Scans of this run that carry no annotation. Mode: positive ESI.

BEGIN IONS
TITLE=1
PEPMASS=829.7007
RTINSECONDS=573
59.0643 2
577.5151 100
578.5176 66
812.4831 9
812.5220 2
812.6905 6
829.7039 58
END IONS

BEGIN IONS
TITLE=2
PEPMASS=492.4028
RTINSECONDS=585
60.0845 2
102.1285 100
251.0449 4
269.1541 2
307.1094 8
325.2113 5
363.1711 18
369.0108 3
383.0391 3
391.2369 2
391.2850 3
397.0830 2
419.2316 12
475.2921 25
492.4034 71
END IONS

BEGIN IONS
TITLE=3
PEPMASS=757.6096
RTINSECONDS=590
165.0906 25
177.1652 1
205.1219 1
229.1929 1
269.2247 11
281.2244 1
429.3721 8
481.4033 25
507.4267 1
541.4276 1
697.5912 13
757.6098 100
END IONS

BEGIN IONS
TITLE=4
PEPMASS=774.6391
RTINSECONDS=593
165.0905 28
269.2253 12
429.3751 9
453.4309 5
481.4043 25
501.4283 3
697.5922 11
757.6121 100
END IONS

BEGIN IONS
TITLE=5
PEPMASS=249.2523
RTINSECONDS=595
86.0978 23
90.0955 3
115.1383 2
118.1235 32
132.1384 100
166.1367 4
249.2546 33
END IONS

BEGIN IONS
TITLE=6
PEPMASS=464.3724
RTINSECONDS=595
74.0976 82
88.1137 5
102.1268 2
341.0239 2
343.0155 3
429.0883 7
431.0727 2
447.1048 9
447.1398 3
464.3754 100
END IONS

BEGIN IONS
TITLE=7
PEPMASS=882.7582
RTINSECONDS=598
121.1046 3
132.1371 4
149.1345 4
197.0801 53
198.0830 23
199.0856 6
203.1766 3
217.1926 3
231.1034 3
237.1107 4
251.1268 3
509.4565 6
510.3604 3
535.4657 4
561.4846 14
563.5004 11
573.4894 5
583.4772 3
585.4828 4
597.4750 5
609.4935 4
611.5040 8
623.5058 9
625.5084 3
660.4865 3
669.6185 3
687.5036 4
783.6399 4
797.6414 3
800.6810 6
833.6797 4
847.6853 10
849.6989 4
864.6960 3
864.8346 3
865.6959 100
END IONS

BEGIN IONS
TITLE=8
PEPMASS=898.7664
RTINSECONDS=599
239.2369 1
313.2708 1
355.2835 1
423.3450 1
437.3616 2
438.3693 1
439.3770 2
465.3568 2
467.3715 12
483.3673 5
495.4018 1
549.4797 1
550.4869 1
551.5005 18
574.4942 1
575.4962 1
579.5013 1
598.4886 1
599.4932 1
600.5109 2
601.5079 2
626.5199 1
627.5367 3
696.6164 1
711.6366 3
721.5956 1
722.6266 2
740.6412 1
881.7493 3
898.7682 100
END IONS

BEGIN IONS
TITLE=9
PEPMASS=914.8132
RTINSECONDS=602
59.0636 1
88.1140 13
523.4645 1
567.5306 1
914.8044 100
END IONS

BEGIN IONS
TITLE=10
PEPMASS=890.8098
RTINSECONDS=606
59.0630 1
88.0778 1
88.1135 16
890.8073 100
END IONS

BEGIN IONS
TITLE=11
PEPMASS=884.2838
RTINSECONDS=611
203.1692 1
537.4980 1
563.4968 4
565.4993 1
578.8101 1
578.8307 1
579.8221 18
580.8271 17
581.8221 5
581.8502 1
582.8356 2
597.4973 2
610.8677 1
611.4940 1
611.8729 9
612.8876 8
613.5078 1
613.8984 1
613.9135 2
625.5021 2
867.7605 2
884.2774 100
END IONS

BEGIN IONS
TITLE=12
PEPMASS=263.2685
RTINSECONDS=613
86.0972 13
132.1385 100
143.0555 3
146.1542 3
263.2699 24
END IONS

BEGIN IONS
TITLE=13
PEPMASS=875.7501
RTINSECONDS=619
339.2884 2
549.4857 5
550.4892 9
575.5010 61
576.5045 100
577.5173 26
578.5203 51
601.5174 24
602.5203 51
603.5330 28
604.5356 58
630.5520 5
840.7491 3
858.7598 20
END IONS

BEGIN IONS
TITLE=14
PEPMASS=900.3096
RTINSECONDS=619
203.1781 5
269.2254 8
287.2364 10
288.2373 6
289.2527 4
313.2737 7
314.2745 4
339.2868 6
340.2972 3
551.4911 6
552.5100 7
575.5049 6
576.5024 4
577.5139 50
578.5194 100
579.5237 29
595.8445 14
596.8560 11
597.4710 3
598.5023 3
599.4991 10
600.5037 22
601.5126 30
603.5345 14
611.8768 9
612.8895 18
625.5116 13
626.5160 38
627.5232 16
628.5308 8
629.5463 3
630.5411 3
631.5616 3
882.7605 29
883.7604 19
900.3062 53
END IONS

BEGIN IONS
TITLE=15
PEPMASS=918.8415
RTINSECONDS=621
612.8845 13
613.8887 100
614.8954 22
END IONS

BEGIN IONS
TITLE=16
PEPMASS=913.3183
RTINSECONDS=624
607.8528 5
608.8580 41
609.8648 46
610.8706 39
611.8772 29
612.8835 19
613.8899 8
614.8923 1
910.3871 1
913.3155 100
END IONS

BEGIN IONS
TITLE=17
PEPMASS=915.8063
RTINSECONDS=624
609.8621 4
610.8696 46
611.8764 100
612.8827 77
613.8897 30
614.8914 3
915.8085 30
END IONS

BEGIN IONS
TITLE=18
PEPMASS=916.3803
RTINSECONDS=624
609.8679 2
610.8716 26
611.8752 100
612.8817 95
613.8882 62
614.8936 12
913.3954 3
END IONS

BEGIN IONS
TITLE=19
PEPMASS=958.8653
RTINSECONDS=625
59.0634 8
74.0975 1
88.1121 2
102.1288 11
273.2521 1
391.3200 1
573.4796 1
577.5257 1
585.5147 1
609.5144 1
611.5463 4
612.5270 1
627.5298 1
637.5640 1
651.4996 1
652.5231 1
672.5123 1
673.4954 1
673.5276 1
674.4719 1
674.5122 2
674.5349 1
675.5296 7
699.5266 1
700.5367 1
701.5481 1
941.7854 4
956.2779 2
958.8598 100
END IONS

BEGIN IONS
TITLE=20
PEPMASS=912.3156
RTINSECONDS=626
606.8452 2
607.8510 17
608.8575 21
609.8654 19
610.8708 14
611.8764 10
612.8812 6
613.8878 2
912.3099 100
END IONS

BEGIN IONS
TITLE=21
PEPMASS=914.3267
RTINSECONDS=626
608.8546 3
609.8641 27
610.8706 30
611.8771 23
612.8822 13
613.8886 5
614.8939 1
914.3224 100
END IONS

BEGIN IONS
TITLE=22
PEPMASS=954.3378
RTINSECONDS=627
59.0631 3
579.5236 1
602.5333 1
603.5386 1
604.5372 1
605.5477 1
607.5482 1
607.5739 1
627.5280 1
628.5435 2
629.5591 1
630.5524 2
631.5463 1
632.5604 1
652.5231 1
653.5387 1
653.5686 1
654.5492 4
655.5567 1
656.5692 2
683.5837 1
936.7849 1
936.8110 2
937.8083 2
954.3400 100
END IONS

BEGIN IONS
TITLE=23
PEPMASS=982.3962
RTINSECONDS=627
88.1129 10
429.0880 3
503.1181 2
653.5691 3
673.5064 3
696.4974 2
699.5319 10
725.5242 3
922.3085 3
923.3084 9
924.2955 7
965.7438 4
965.8182 3
978.1741 3
982.3849 100
END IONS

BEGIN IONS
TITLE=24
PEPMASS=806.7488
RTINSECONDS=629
481.4575 4
507.4754 6
509.4908 20
521.4516 4
533.4915 19
535.5048 100
537.5212 5
547.4703 14
549.4764 2
561.5228 40
563.5389 10
789.7281 15
806.7548 84
END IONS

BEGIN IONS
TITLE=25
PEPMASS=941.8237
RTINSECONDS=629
59.0628 5
856.7372 23
881.6501 1
881.7510 1
905.7181 1
924.8080 1
941.8223 100
END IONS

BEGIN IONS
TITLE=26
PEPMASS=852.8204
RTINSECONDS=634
549.4841 6
550.4886 19
551.4958 32
552.5039 44
553.5076 43
577.5150 23
578.5204 81
579.5239 100
580.5341 20
581.5375 25
606.5536 4
607.5546 5
835.7634 3
END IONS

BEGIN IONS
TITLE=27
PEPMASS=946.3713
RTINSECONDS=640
608.8487 1
609.8546 2
609.8790 2
610.8636 4
610.8917 1
611.8770 7
612.8864 3
613.8836 1
640.9251 1
641.9153 12
642.9274 13
643.9380 10
644.9341 5
644.9525 1
644.9637 1
645.9368 4
864.7333 2
886.2996 1
943.2296 1
946.3806 100
END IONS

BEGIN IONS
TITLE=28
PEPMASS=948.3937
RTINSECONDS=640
610.8624 1
611.8745 8
612.8844 8
613.8939 3
614.9016 1
642.9081 1
642.9308 2
643.9339 19
644.9371 16
645.9433 5
646.9362 1
863.7518 2
866.7545 1
948.3943 100
END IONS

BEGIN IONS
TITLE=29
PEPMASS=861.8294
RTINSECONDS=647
509.4887 13
510.4966 16
535.5167 3
536.5113 6
537.5225 31
538.5253 48
560.5046 3
561.5195 12
562.5237 17
563.5384 13
564.5431 25
565.5477 10
566.5540 21
573.4803 4
574.4954 8
575.5090 5
576.5054 7
577.5147 22
578.5187 33
579.5403 4
587.5397 39
588.5423 100
589.5531 19
590.5548 42
591.5700 4
592.5690 9
601.5202 8
602.5204 18
603.5342 8
604.5363 26
615.5580 6
615.5800 4
616.5735 20
618.5872 3
826.7650 5
844.7835 57
END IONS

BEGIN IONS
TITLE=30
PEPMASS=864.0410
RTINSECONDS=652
536.5108 2
563.5376 44
564.5409 87
577.5162 9
578.5209 20
589.5529 44
590.5568 100
591.5680 3
592.5729 6
603.5300 2
604.5371 6
618.5889 4
846.7945 31
END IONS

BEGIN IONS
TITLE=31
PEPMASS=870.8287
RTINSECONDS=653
579.5306 2
580.5352 10
581.5390 26
582.5417 34
583.5439 23
870.8240 100
END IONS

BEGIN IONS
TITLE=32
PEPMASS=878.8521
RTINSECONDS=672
523.5004 1
537.4902 1
537.5261 1
549.5340 2
551.5431 10
563.5380 3
565.5579 6
577.5422 11
579.5687 31
591.5698 52
593.5438 1
605.5823 61
607.5991 4
619.5997 18
633.6149 11
647.6437 2
861.8260 17
878.8450 100
END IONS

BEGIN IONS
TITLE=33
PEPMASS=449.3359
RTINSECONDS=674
59.0630 47
88.1127 2
102.1258 1
368.3421 2
379.9166 2
414.2904 2
431.3662 2
432.2505 1
449.3386 100
END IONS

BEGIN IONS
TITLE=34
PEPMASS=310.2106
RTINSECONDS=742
84.0826 2
88.1134 14
101.0609 5
102.1285 2
135.0819 2
149.0239 3
149.0988 2
155.0796 2
163.1087 2
166.1235 3
181.0518 2
191.1102 2
191.1455 2
193.1584 4
209.1185 5
209.1659 2
225.1946 6
226.1519 1
227.1388 2
237.1125 10
250.1780 4
250.2274 2
251.1291 3
265.1796 4
265.9893 3
268.1294 2
275.1628 4
275.2019 6
275.2723 2
292.9594 2
293.1358 3
293.1739 55
293.2064 36
293.2459 3
293.2801 2
310.2097 100
END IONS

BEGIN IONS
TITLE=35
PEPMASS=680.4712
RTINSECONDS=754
439.2018 2
495.2635 12
551.3266 17
607.3896 24
663.4481 100
680.4770 26
END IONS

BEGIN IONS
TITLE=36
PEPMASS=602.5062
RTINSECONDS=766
88.1132 100
212.1204 5
567.3752 2
END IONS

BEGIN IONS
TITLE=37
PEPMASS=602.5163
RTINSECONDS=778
88.0762 1
88.1130 39
212.1193 2
602.5136 100
END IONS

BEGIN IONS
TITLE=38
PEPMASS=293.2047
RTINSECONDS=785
60.0834 2
88.1133 28
102.1287 83
113.9508 2
128.9548 2
149.0219 3
154.9768 2
172.9884 9
206.1771 3
209.1181 2
210.1234 2
210.1600 2
233.0287 3
233.0712 5
237.1133 4
251.1396 3
256.9627 2
275.1659 3
275.2014 3
276.1904 2
293.2089 100
END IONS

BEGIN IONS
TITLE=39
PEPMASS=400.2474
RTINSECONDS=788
74.0982 3
88.1131 100
102.1293 4
132.1379 3
271.1550 5
339.9717 2
365.2437 3
382.3171 2
383.2321 5
383.2828 7
400.2494 49
END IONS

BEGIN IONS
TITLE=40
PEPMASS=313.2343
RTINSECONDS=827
59.0635 3
88.1121 4
91.0554 77
105.0277 4
121.0265 2
149.0227 100
183.1003 4
187.0315 4
205.0853 33
226.9850 3
231.0923 2
235.9962 3
239.0674 5
253.0082 2
254.1332 2
269.0344 12
278.2217 2
295.2180 8
296.1380 5
296.1937 6
296.2253 12
END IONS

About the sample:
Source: Homo sapiens
This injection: strain: GSC 8-11; genotype: scrambled shRNA control; material: cultured cells
Data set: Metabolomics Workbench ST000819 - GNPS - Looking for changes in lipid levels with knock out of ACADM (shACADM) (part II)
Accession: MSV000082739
